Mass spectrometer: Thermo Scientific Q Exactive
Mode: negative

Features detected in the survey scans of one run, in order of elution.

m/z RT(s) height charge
537.015 906 4.0e5 -
563.012 906 3.8e5 -
897.496 906 3.8e5 -
963.050 906 3.2e5 -
140.798 906 1.8e5 -
755.125 906 6.0e4 -
604.515 906 4.1e5 -
823.006 906 3.7e5 -
632.530 906 3.3e5 -
646.018 906 3.2e5 -
619.019 906 2.9e5 -
961.502 906 1.9e5 -
867.517 906 1.0e5 -
364.978 906 9.1e4 -
785.013 907 3.9e5 -
792.482 907 3.5e5 -
554.015 907 3.4e5 -
82.003 907 3.0e5 -
744.514 907 2.9e5 -
797.494 907 2.3e5 -
826.514 907 2.2e5 -
388.275 907 2.1e5 -
715.652 907 1.8e5 -
97.026 907 8.8e4 -
933.028 907 3.4e5 -
851.527 907 2.2e5 -
769.522 907 1.9e5 -
714.423 907 1.8e5 -
949.017 908 1.9e5 -
319.038 908 1.6e5 -
974.028 909 2.6e5 -
147.946 909 1.9e5 -
504.996 909 1.9e5 -
662.510 909 1.7e5 -
798.545 909 1.6e5 -
813.013 909 1.6e5 -
800.048 909 1.6e5 -
563.513 909 9.2e4 -
649.008 910 4.0e5 -
703.010 910 3.9e5 2
